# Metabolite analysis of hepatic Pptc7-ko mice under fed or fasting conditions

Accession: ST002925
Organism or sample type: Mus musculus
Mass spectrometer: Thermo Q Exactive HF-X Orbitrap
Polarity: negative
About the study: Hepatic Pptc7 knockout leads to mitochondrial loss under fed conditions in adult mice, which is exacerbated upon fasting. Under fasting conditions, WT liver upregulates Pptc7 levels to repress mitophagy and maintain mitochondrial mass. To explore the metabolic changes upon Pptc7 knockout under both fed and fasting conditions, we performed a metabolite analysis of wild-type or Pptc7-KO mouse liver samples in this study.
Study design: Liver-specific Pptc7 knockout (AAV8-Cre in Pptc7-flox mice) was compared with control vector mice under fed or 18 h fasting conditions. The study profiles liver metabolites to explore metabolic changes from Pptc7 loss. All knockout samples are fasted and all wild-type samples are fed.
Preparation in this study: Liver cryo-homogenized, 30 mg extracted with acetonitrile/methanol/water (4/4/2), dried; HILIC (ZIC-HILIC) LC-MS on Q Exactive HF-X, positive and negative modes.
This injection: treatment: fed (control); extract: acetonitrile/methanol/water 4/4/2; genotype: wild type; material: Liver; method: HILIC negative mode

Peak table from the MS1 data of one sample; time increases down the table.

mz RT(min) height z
503.2679 1.77 8.3e5 1
255.0119 1.77 6.6e5 -
337.0385 1.78 1.0e6 -
80.9641 1.81 1.4e6 -
164.0014 1.81 9.3e5 -
172.0066 1.81 8.2e5 -
79.9562 1.82 1.3e6 -
241.9406 1.82 1.2e6 -
157.9619 1.84 2.1e6 -
111.0077 1.84 1.3e6 -
106.9080 1.84 5.3e5 -
94.9796 1.86 2.9e6 -
72.9920 1.86 2.8e6 -
173.9489 1.86 6.6e5 -
84.9501 1.87 2.4e6 -
100.0030 1.87 8.8e5 -
220.9756 1.88 5.7e5 -
367.0854 1.88 4.8e5 -
111.0077 1.89 1.7e6 -
93.0084 1.89 1.3e6 -
91.0291 1.89 8.8e5 -
153.0184 1.89 5.0e5 -
133.0497 1.89 4.8e5 -
84.9501 1.90 2.7e6 -
85.0033 1.90 2.1e6 -
152.0014 1.91 5.2e5 -
209.0449 1.92 5.7e5 -
528.2637 1.92 5.0e5 -
188.0710 1.93 1.3e6 -
143.0704 1.93 8.0e5 -
180.0328 1.94 3.5e6 -
145.0497 1.94 2.1e6 -
517.2841 1.94 2.9e6 1
244.1373 1.94 2.1e6 -
767.5427 1.94 1.9e6 -
530.2790 1.94 1.7e6 -
513.5284 1.94 1.4e6 1
515.0302 1.94 1.0e6 1
514.4959 1.94 6.6e5 1
165.0549 1.94 5.3e5 -
